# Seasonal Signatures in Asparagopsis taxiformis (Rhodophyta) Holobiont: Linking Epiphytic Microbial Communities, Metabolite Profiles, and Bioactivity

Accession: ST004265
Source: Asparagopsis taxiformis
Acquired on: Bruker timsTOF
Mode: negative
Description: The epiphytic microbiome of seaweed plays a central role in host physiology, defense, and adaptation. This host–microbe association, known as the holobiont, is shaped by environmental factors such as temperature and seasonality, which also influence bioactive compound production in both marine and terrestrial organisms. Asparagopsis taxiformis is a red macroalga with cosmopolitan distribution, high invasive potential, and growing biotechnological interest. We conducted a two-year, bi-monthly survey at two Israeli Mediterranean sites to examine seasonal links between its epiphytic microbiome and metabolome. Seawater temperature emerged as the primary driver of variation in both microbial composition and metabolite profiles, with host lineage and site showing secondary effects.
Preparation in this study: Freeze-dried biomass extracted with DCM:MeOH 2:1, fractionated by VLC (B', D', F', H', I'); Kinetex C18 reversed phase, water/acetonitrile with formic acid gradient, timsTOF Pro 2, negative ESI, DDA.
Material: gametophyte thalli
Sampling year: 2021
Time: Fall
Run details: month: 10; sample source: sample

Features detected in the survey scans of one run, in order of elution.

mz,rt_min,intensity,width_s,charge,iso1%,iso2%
136.9240,0.42,4.3e3,10,-,-,-
203.0201,0.45,7.0e3,9,-,-,-
258.9267,0.45,5.9e3,7,-,-,-
125.0241,0.45,5.1e3,10,-,-,-
238.9196,0.48,6.9e3,9,-,-,-
216.9145,0.48,5.6e3,13,-,-,-
240.9001,0.48,5.1e3,16,-,-,-
377.6023,0.48,4.2e3,15,-,-,-
264.9180,0.48,4.1e3,9,-,-,-
131.0710,0.48,4.0e3,11,-,-,-
123.0085,0.48,3.8e3,9,-,-,-
328.8308,0.51,7.2e3,7,-,-,-
227.0194,0.51,7.1e3,7,-,-,-
320.7390,0.51,6.9e3,7,-,-,-
374.8319,0.51,6.9e3,7,-,-,-
182.9296,0.51,6.8e3,7,-,-,-
160.9224,0.51,6.6e3,9,-,-,-
117.0193,0.51,6.4e3,9,-,-,-
392.7248,0.51,6.4e3,5,-,-,-
330.8286,0.51,6.4e3,9,-,-,-
162.9208,0.51,6.3e3,9,-,-,-
175.0249,0.51,6.2e3,5,-,-,-
145.0505,0.51,6.2e3,7,-,-,-
318.7404,0.51,6.0e3,7,-,-,-
414.8488,0.51,5.9e3,9,-,-,-
612.6810,0.51,5.9e3,9,-,-,-
124.9880,0.51,5.8e3,11,-,-,-
326.8520,0.51,5.7e3,7,-,-,-
372.8360,0.51,5.7e3,7,-,-,-
248.9226,0.51,5.5e3,9,-,-,-
272.8408,0.51,5.4e3,9,-,-,-
338.8540,0.51,5.1e3,7,-,-,-
234.9066,0.51,5.0e3,7,-,-,-
384.8389,0.51,4.9e3,7,-,-,-
354.8460,0.51,4.9e3,7,-,-,-
410.6869,0.51,4.8e3,7,-,-,-
418.6783,0.51,4.7e3,7,-,-,-
376.8281,0.51,4.5e3,7,-,-,-
138.9222,0.51,4.4e3,10,-,-,-
318.8289,0.51,4.3e3,7,-,-,-
140.9827,0.51,4.2e3,11,-,-,-
316.8305,0.51,4.2e3,7,-,-,-
255.0145,0.51,3.8e3,9,-,-,-
398.7717,0.54,7.1e3,7,-,-,-
268.8271,0.54,6.9e3,7,-,-,-
399.7856,0.54,6.7e3,9,-,-,-
404.7640,0.54,6.6e3,7,-,-,-
246.9249,0.54,6.5e3,9,-,-,-
401.7839,0.54,6.3e3,13,-,-,-
284.7411,0.54,5.8e3,17,-,-,-
101.0607,0.54,5.7e3,11,-,-,-
288.7374,0.54,5.3e3,17,-,-,-
444.6750,0.54,5.1e3,15,-,-,-
269.8180,0.57,6.7e3,12,-,-,-
375.6048,0.57,6.5e3,15,-,-,-
188.9044,0.57,6.5e3,19,-,-,-
218.7985,0.57,5.5e3,7,-,-,-
312.8230,0.57,5.3e3,18,-,-,-
298.6857,0.60,6.2e3,7,-,-,-
294.6891,0.60,6.0e3,17,-,-,-
243.7653,0.60,3.1e3,8,-,-,-
300.6833,0.60,2.7e3,7,-,-,-
402.8159,0.60,2.4e3,11,-,-,-
447.7713,0.60,1.9e3,7,-,-,-
332.9817,0.63,6.0e3,12,-,-,-
344.6740,0.63,3.8e3,8,-,-,-
160.9767,0.63,3.7e3,11,-,-,-
360.9763,0.63,2.3e3,10,-,-,-
318.9661,0.63,2.2e3,9,-,-,-
342.6758,0.63,2.1e3,8,-,-,-
346.6713,0.63,2.1e3,7,-,-,-
220.9961,0.66,5.0e3,16,-,-,-
446.6727,0.66,3.9e3,22,-,-,-
448.6706,0.66,2.8e3,12,-,-,-
217.8463,0.73,4.6e3,13,-,-,-
213.8507,0.73,4.2e3,11,-,-,-
322.8148,0.73,3.2e3,22,-,-,-
234.9758,0.75,1.7e3,41,-,-,-
362.8143,0.78,1.4e3,18,-,-,-
232.9289,0.78,1.3e3,26,-,-,-
153.9160,0.80,2.0e3,12,-,-,-
320.8180,0.82,1.4e3,9,-,-,-
173.0820,0.86,1.9e3,11,-,-,-
230.8310,0.88,6.8e3,36,-,-,-
184.8832,0.88,1.7e3,19,-,-,-
182.8854,0.88,1.6e3,13,-,-,-
230.8485,0.90,2.1e3,28,-,-,-
259.1176,0.90,1.2e3,7,-,-,-
103.0036,0.94,1.2e3,12,-,-,-
420.7780,1.22,1.3e3,12,-,-,-
256.8908,1.27,2.9e3,80,-,-,-
116.9506,1.29,1.2e3,14,-,-,-
298.9013,1.30,1.6e3,60,-,-,-
255.2330,1.36,1.5e3,23,-,-,-
176.9367,1.36,1.2e3,5,-,-,-
312.8229,1.37,1.3e3,13,-,-,-
121.0295,1.49,3.3e3,48,-,-,-
322.8626,1.49,2.2e3,101,-,-,-
176.9367,1.49,1.2e3,8,-,-,-
360.8191,1.56,1.6e3,32,-,-,-
388.8344,1.68,1.3e3,15,-,-,-
338.7521,1.75,1.3e3,30,-,-,-
142.9171,1.82,1.2e3,9,-,-,-
446.6732,1.84,3.2e3,49,-,-,-
448.6712,1.84,2.1e3,66,-,-,-
528.5971,1.85,1.4e3,14,-,-,-
444.6751,1.87,2.3e3,56,-,-,-
294.7621,1.87,1.6e3,31,-,-,-
408.7577,1.89,1.6e3,73,-,-,-
336.7536,1.91,1.4e3,15,-,-,-
255.2326,1.91,1.2e3,16,-,-,-
358.8425,1.92,1.1e3,4,-,-,-
156.9432,1.94,2.2e3,177,-,-,-
292.7644,1.96,1.8e3,43,-,-,-
526.5986,1.96,1.4e3,20,-,-,-
346.7554,1.99,2.2e3,6,-,-,-
354.8458,2.03,1.4e3,36,-,-,-
358.8419,2.06,1.5e3,16,-,-,-
406.7596,2.06,1.4e3,22,-,-,-
234.9758,2.09,1.3e3,17,-,-,-
255.2331,2.20,1.4e3,14,-,-,-
228.8133,2.20,1.2e3,12,-,-,-
304.8320,2.23,3.6e3,63,-,-,-
274.8210,2.23,1.5e3,13,-,-,-
234.9764,2.27,1.3e3,9,-,-,-
346.7559,2.28,1.5e3,8,-,-,-
176.9362,2.35,1.4e3,23,-,-,-
346.7559,2.40,1.2e3,8,-,-,-
306.8296,2.49,3.8e3,67,-,-,-
204.9138,2.54,1.4e3,13,-,-,-
218.0065,2.54,1.3e3,11,-,-,-
288.8878,2.57,1.3e3,5,-,-,-
274.8208,2.59,1.1e3,12,-,-,-
117.9286,2.61,1.9e3,24,-,-,-
414.8482,2.66,1.5e3,12,-,-,-
406.7596,2.73,1.3e3,24,-,-,-
204.9140,2.76,1.2e3,9,-,-,-
143.9156,2.81,1.2e3,9,-,-,-
408.7575,2.87,1.3e3,11,-,-,-
288.8875,2.87,1.1e3,6,-,-,-
446.6728,2.88,1.1e3,7,-,-,-
117.9285,2.90,1.5e3,6,-,-,-
194.9060,3.11,2.4e3,121,-,-,-
117.9286,3.16,1.4e3,15,-,-,-
288.8874,3.16,1.2e3,14,-,-,-
350.7517,3.19,1.3e3,8,-,-,-
370.7605,3.19,1.2e3,6,-,-,-
188.9054,3.26,1.5e3,38,-,-,-
222.9150,3.45,4.1e3,193,-,-,-
120.9098,3.50,1.2e3,5,-,-,-
248.9236,3.62,1.1e3,7,-,-,-
255.2329,3.67,1.3e3,9,-,-,-
140.9783,3.74,1.1e3,7,-,-,-
414.8493,3.76,4.5e3,30,-,-,-
416.8466,3.79,2.7e3,31,-,-,-
204.9132,3.83,1.5e3,13,-,-,-
412.8509,3.84,2.5e3,37,-,-,-
328.8795,3.88,2.4e3,163,-,-,-
394.8505,3.88,1.9e3,115,-,-,-
272.8227,3.91,6.7e3,29,-,-,-
117.9287,3.91,2.1e3,50,-,-,-
541.6279,3.95,1.5e3,21,-,-,-
162.9599,3.95,1.4e3,9,-,-,-
188.9058,3.98,1.4e3,12,-,-,-
545.6235,4.00,2.3e3,33,-,-,-
188.9555,4.00,1.9e3,37,-,-,-
400.8678,4.00,1.3e3,13,-,-,-
543.6256,4.02,2.2e3,33,-,-,-
214.8350,4.02,1.3e3,15,-,-,-
312.9144,4.05,1.4e3,24,-,-,-
374.7284,4.10,1.5e3,29,-,-,-
138.0196,4.12,1.9e3,15,-,-,-
372.7305,4.12,1.5e3,14,-,-,-
376.6859,4.12,1.2e3,12,-,-,-
190.9536,4.14,2.0e3,31,-,-,-
140.9781,4.14,1.3e3,27,-,-,-
164.8993,4.17,1.4e3,27,-,-,-
162.9013,4.20,1.5e3,27,-,-,-
204.9131,4.20,1.4e3,5,-,-,-
400.8677,4.20,1.3e3,16,-,-,-
372.6902,4.24,1.5e3,11,-,-,-
100.9861,4.27,1.3e3,10,-,-,-
420.1869,4.29,3.1e3,7,-,-,-
374.6880,4.29,2.0e3,42,-,-,-
414.7504,4.31,1.5e3,27,-,-,-
524.6687,4.34,1.5e3,14,-,-,-
144.9648,4.34,1.1e3,20,-,-,-
260.8413,4.34,1.1e3,6,-,-,-
228.8132,4.36,7.1e3,75,-,-,-
465.6697,4.38,1.5e3,16,-,-,-
528.6648,4.39,3.4e3,32,-,-,-
526.6670,4.39,3.1e3,33,-,-,-
210.8872,4.39,2.0e3,26,-,-,-
442.6586,4.39,1.5e3,23,-,-,-
276.7996,4.41,3.9e3,26,-,-,-
444.6567,4.45,2.0e3,16,-,-,-
530.6626,4.45,1.2e3,11,-,-,-
202.9752,4.46,2.1e3,13,-,-,-
284.7729,4.48,1.6e3,9,-,-,-
418.8270,4.48,1.3e3,9,-,-,-
